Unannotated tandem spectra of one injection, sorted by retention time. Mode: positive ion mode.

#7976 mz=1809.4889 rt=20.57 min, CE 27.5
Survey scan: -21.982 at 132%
1) 135.117=28
2) 161.132=25
3) 163.112=20
4) 168.695=21
5) 203.181=36
6) 250.258=22
7) 339.292=100
8) 340.296=61
9) 500.797=30
10) 575.507=38
11) 577.522=67
12) 578.526=41
13) 599.510=37
14) 603.539=65
15) 604.544=71
16) 607.570=30
17) 647.511=42
18) 901.860=41
19) 903.744=51
20) 904.758=66
21) 927.752=94
22) 1283.570=40

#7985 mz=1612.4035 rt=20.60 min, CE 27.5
1) 118.262=2
2) 145.452=2
3) 152.383=2
4) 157.290=2
5) 234.623=3
6) 385.938=3
7) 389.321=4
8) 577.520=7
9) 599.508=10
10) 600.506=7
11) 621.490=10
12) 647.507=9
13) 648.506=7
14) 731.659=7
15) 732.653=7
16) 877.727=7
17) 903.745=97
18) 904.748=100
19) 1493.783=4

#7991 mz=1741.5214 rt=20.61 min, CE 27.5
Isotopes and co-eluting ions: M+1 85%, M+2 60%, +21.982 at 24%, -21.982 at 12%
1) 234.324=5
2) 246.847=6
3) 264.267=7
4) 269.227=5
5) 273.351=5
6) 276.637=5
7) 305.359=6
8) 339.291=10
9) 575.511=8
10) 577.523=21
11) 589.520=9
12) 601.523=7
13) 603.539=15
14) 623.510=7
15) 625.521=6
16) 634.655=7
17) 647.502=12
18) 664.660=9
19) 704.007=7
20) 857.144=8
21) 927.122=7
22) 929.759=100

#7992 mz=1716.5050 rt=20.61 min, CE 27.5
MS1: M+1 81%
1) 121.101=3
2) 264.269=5
3) 313.275=6
4) 339.290=6
5) 385.056=3
6) 549.495=5
7) 570.548=4
8) 575.509=7
9) 577.519=15
10) 578.523=6
11) 599.504=9
12) 621.488=9
13) 625.518=6
14) 634.652=6
15) 647.505=13
16) 648.506=6
17) 659.680=3
18) 742.241=3
19) 834.758=16
20) 835.762=10
21) 903.744=100
22) 904.750=73

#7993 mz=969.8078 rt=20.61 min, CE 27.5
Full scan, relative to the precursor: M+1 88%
1) 91.951=20
2) 95.086=8
3) 131.021=4
4) 184.073=5
5) 253.050=4
6) 327.907=4
7) 421.329=4
8) 449.359=8
9) 475.192=4
10) 503.407=9
11) 577.526=4
12) 578.520=6
13) 687.555=6
14) 741.604=17
15) 769.629=16
16) 969.812=100

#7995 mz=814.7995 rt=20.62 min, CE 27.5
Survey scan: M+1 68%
1) 57.071=2
2) 67.055=2
3) 81.070=2
4) 83.038=1
5) 83.086=2
6) 91.950=8
7) 93.070=1
8) 95.086=2
9) 97.102=2
10) 109.102=1
11) 121.102=2
12) 135.118=1
13) 184.074=6
14) 184.089=1
15) 236.237=1
16) 237.747=1
17) 264.243=2
18) 264.269=100
19) 392.390=5
20) 395.289=1
21) 614.624=9
22) 779.100=1

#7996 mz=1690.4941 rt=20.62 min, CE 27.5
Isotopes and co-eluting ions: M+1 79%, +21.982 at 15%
1) 264.269=13
2) 380.471=9
3) 482.939=9
4) 523.476=10
5) 570.548=16
6) 571.552=15
7) 575.508=24
8) 576.515=31
9) 577.520=24
10) 599.508=14
11) 603.538=13
12) 604.539=16
13) 621.493=17
14) 803.162=13
15) 813.586=9
16) 834.757=28
17) 835.761=10
18) 854.725=11
19) 877.728=100
20) 878.735=86
21) 879.749=36
22) 929.744=12

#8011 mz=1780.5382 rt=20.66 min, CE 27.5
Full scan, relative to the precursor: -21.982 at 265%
1) 131.094=27
2) 149.859=31
3) 199.846=34
4) 232.409=35
5) 339.289=59
6) 348.618=47
7) 464.080=47
8) 575.507=71
9) 577.523=100
10) 627.544=49
11) 668.672=48
12) 796.626=51
13) 880.751=69
14) 1284.885=57
15) 1384.964=55
16) 1432.886=70
17) 1484.937=72

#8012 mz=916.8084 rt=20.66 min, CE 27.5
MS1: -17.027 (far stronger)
1) 81.070=22
2) 90.952=23
3) 91.948=95
4) 91.955=92
5) 221.057=21
6) 225.242=21
7) 229.186=21
8) 262.255=36
9) 264.269=100
10) 414.181=21

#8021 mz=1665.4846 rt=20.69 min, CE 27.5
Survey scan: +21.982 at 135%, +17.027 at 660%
1) 121.101=2
2) 523.476=4
3) 545.459=2
4) 549.491=13
5) 550.495=3
6) 570.548=11
7) 571.473=7
8) 571.554=3
9) 572.554=3
10) 575.505=6
11) 577.522=9
12) 578.524=2
13) 579.530=2
14) 592.532=12
15) 597.486=7
16) 599.505=5
17) 603.541=3
18) 625.523=3
19) 833.750=3
20) 834.757=63
21) 853.728=100
22) 854.731=5

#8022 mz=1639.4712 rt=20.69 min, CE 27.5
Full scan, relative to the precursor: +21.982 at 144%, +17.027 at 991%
1) 225.220=3
2) 523.472=12
3) 528.602=3
4) 545.452=10
5) 549.491=13
6) 550.498=3
7) 551.503=4
8) 570.549=16
9) 571.473=11
10) 571.553=4
11) 572.561=4
12) 577.522=8
13) 592.529=15
14) 599.505=6
15) 744.436=3
16) 778.975=3
17) 811.672=3
18) 827.713=100
19) 828.716=5
20) 833.748=4
21) 834.756=97
22) 1338.578=3

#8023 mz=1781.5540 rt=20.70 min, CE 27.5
1) 123.117=9
2) 131.086=7
3) 133.101=12
4) 135.117=12
5) 145.101=8
6) 149.133=10
7) 247.243=14
8) 265.254=23
9) 313.249=8
10) 339.291=30
11) 549.492=23
12) 575.505=41
13) 577.519=59
14) 601.519=12
15) 602.080=7
16) 603.536=100
17) 625.526=11
18) 629.564=9
19) 651.538=35
20) 760.171=8
21) 920.493=7
22) 976.748=8

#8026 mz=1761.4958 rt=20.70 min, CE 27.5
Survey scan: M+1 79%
1) 265.254=9
2) 575.507=8
3) 576.512=7
4) 577.523=17
5) 599.512=11
6) 602.528=11
7) 603.538=20
8) 604.540=11
9) 605.551=7
10) 625.525=12
11) 647.505=13
12) 673.524=17
13) 853.733=17
14) 854.738=9
15) 879.744=9
16) 903.748=20
17) 904.752=15
18) 929.758=100
19) 930.762=61
20) 955.776=41
21) 956.778=22
22) 1130.059=7

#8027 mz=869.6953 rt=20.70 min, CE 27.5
1) 62.899=49
2) 91.950=79
3) 201.115=60
4) 801.698=100

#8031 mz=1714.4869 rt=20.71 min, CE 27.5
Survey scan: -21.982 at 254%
1) 570.554=20
2) 571.557=19
3) 575.504=13
4) 576.510=13
5) 597.482=16
6) 598.495=22
7) 599.500=19
8) 601.520=41
9) 602.526=34
10) 603.532=31
11) 604.542=25
12) 626.521=12
13) 853.728=22
14) 854.731=66
15) 855.734=59
16) 856.739=31
17) 879.742=27
18) 880.744=79
19) 881.751=100
20) 882.753=48
21) 883.754=13
22) 907.766=14

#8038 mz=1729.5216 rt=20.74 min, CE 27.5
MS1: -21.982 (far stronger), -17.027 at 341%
1) 121.101=7
2) 123.117=6
3) 131.086=6
4) 135.117=8
5) 203.180=8
6) 239.237=9
7) 247.242=6
8) 265.254=11
9) 269.228=5
10) 295.244=5
11) 313.275=11
12) 339.291=17
13) 523.474=8
14) 549.490=24
15) 551.505=12
16) 575.505=17
17) 577.521=100
18) 599.504=6
19) 601.523=5
20) 603.535=13
21) 625.522=22
22) 651.540=15

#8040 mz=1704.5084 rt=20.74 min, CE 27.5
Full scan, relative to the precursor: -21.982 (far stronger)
1) 124.865=10
2) 125.305=9
3) 130.894=12
4) 168.947=12
5) 239.237=16
6) 263.707=13
7) 265.252=30
8) 313.274=26
9) 339.290=24
10) 549.490=37
11) 551.508=25
12) 575.504=84
13) 577.520=100
14) 578.523=28
15) 588.594=19
16) 601.523=24
17) 603.539=29
18) 896.671=21
19) 1409.884=22

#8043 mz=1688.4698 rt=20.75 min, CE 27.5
1) 265.253=19
2) 523.473=33
3) 524.476=24
4) 570.549=95
5) 571.552=51
6) 575.505=88
7) 576.508=75
8) 577.518=76
9) 578.524=54
10) 598.489=21
11) 601.519=56
12) 602.524=38
13) 603.534=49
14) 604.538=27
15) 829.719=25
16) 853.729=26
17) 854.733=78
18) 855.736=100
19) 856.740=53
20) 880.753=40
21) 881.751=49
22) 882.755=32

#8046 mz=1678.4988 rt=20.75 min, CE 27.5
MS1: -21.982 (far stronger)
1) 139.546=13
2) 159.534=12
3) 250.284=18
4) 259.168=16
5) 401.884=18
6) 427.729=20
7) 442.515=21
8) 549.491=100
9) 575.503=94
10) 577.526=76
11) 601.521=26
12) 603.535=32
13) 766.194=22
14) 1087.229=25
15) 1431.417=24
16) 1464.280=23
17) 1472.942=24

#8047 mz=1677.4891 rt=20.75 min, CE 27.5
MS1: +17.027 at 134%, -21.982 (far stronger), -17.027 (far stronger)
1) 121.835=21
2) 147.257=23
3) 147.808=24
4) 177.129=27
5) 203.180=39
6) 248.555=30
7) 326.379=38
8) 352.130=35
9) 549.491=65
10) 551.504=97
11) 577.521=100
12) 671.229=38
13) 843.353=51

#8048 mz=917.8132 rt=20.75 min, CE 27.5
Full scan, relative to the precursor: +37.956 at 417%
1) 74.947=29
2) 91.949=100
3) 95.086=29
4) 546.078=33
5) 612.505=35
6) 785.860=45

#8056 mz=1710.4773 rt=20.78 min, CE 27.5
1) 549.488=5
2) 571.471=7
3) 575.505=12
4) 576.508=5
5) 577.520=10
6) 578.526=4
7) 597.487=19
8) 598.490=7
9) 599.503=11
10) 600.506=4
11) 601.521=7
12) 603.535=4
13) 623.503=12
14) 624.507=4
15) 625.517=6
16) 827.709=4
17) 853.728=60
18) 854.732=39
19) 879.744=100
20) 880.747=58
21) 905.759=14
22) 906.758=8

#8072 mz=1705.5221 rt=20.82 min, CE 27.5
1) 121.101=11
2) 123.117=9
3) 135.117=10
4) 137.133=5
5) 149.133=7
6) 239.238=8
7) 247.242=5
8) 263.237=8
9) 265.253=14
10) 313.275=10
11) 339.289=12
12) 549.489=44
13) 550.493=18
14) 551.506=13
15) 575.505=100
16) 576.508=40
17) 577.521=84
18) 578.524=28
19) 601.521=50
20) 602.524=20
21) 603.537=25
22) 604.538=11

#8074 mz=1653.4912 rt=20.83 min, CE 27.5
1) 121.102=10
2) 123.117=9
3) 135.117=9
4) 239.238=16
5) 265.253=13
6) 313.274=8
7) 339.291=7
8) 521.458=7
9) 523.473=46
10) 524.478=21
11) 549.490=100
12) 550.492=45
13) 551.506=38
14) 552.508=14
15) 575.505=90
16) 576.509=42
17) 577.521=89
18) 578.524=45
19) 601.520=16
20) 602.526=9
21) 603.537=13
22) 604.538=8

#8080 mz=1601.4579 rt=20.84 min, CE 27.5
1) 111.117=2
2) 123.117=4
3) 137.133=4
4) 211.206=6
5) 239.237=10
6) 313.274=3
7) 429.096=4
8) 467.413=4
9) 495.443=18
10) 521.461=7
11) 523.474=100
12) 549.489=74
13) 551.506=46
14) 577.520=30
15) 579.537=15
16) 605.556=5
17) 760.175=4

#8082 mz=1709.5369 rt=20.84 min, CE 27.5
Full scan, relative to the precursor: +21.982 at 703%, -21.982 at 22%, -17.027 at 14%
1) 121.101=16
2) 123.116=15
3) 135.117=14
4) 265.253=15
5) 339.291=15
6) 549.487=30
7) 550.493=31
8) 551.500=35
9) 552.507=17
10) 575.504=54
11) 576.509=89
12) 577.518=100
13) 578.522=96
14) 579.528=42
15) 580.531=18
16) 601.522=25
17) 602.524=40
18) 603.532=39
19) 604.536=30
20) 605.546=20
21) 853.739=24
22) 879.744=31

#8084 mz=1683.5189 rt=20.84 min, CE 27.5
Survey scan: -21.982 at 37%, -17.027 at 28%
1) 121.101=14
2) 123.117=17
3) 265.252=15
4) 313.276=14
5) 523.479=14
6) 549.491=39
7) 550.496=54
8) 551.498=46
9) 552.507=24
10) 553.513=20
11) 575.506=60
12) 576.508=84
13) 577.516=100
14) 578.524=71
15) 579.525=59
16) 580.533=15
17) 602.526=26
18) 603.535=21
19) 604.540=18
20) 827.715=13
21) 853.724=43
22) 879.753=39

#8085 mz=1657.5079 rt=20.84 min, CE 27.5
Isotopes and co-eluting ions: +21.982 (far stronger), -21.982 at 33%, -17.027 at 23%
1) 121.101=26
2) 239.237=22
3) 424.746=20
4) 523.474=39
5) 524.482=52
6) 525.486=34
7) 545.455=23
8) 549.490=66
9) 550.492=91
10) 551.500=68
11) 552.508=76
12) 553.514=41
13) 575.507=60
14) 576.509=78
15) 577.514=100
16) 578.524=84
17) 579.529=70
18) 603.540=34
19) 604.541=25
20) 827.711=55
21) 853.728=62
22) 879.747=49

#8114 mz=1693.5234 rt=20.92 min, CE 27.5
1) 121.101=13
2) 123.117=11
3) 135.117=16
4) 239.238=15
5) 313.275=18
6) 339.292=20
7) 537.492=18
8) 549.489=40
9) 550.495=15
10) 551.504=32
11) 563.506=58
12) 564.510=18
13) 575.505=56
14) 576.506=26
15) 577.521=100
16) 578.526=43
17) 589.522=34
18) 601.522=32
19) 603.537=24
20) 604.539=14
21) 931.774=51
22) 957.789=12

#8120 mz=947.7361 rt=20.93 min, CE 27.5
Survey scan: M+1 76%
1) 91.948=22
2) 91.954=69
3) 131.167=9
4) 307.286=10
5) 363.026=10
6) 623.503=19
7) 879.744=100

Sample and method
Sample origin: Mus musculus
Instrument: Thermo Q Exactive Orbitrap
Sample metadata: treatment: vehicle; material: blood plasma; medium: linoleic acid-enriched diet; chromatography: Reversed phase; Thermo Acclaim C30 (150 x 2.1mm,3um); sample source: Plasma
Study: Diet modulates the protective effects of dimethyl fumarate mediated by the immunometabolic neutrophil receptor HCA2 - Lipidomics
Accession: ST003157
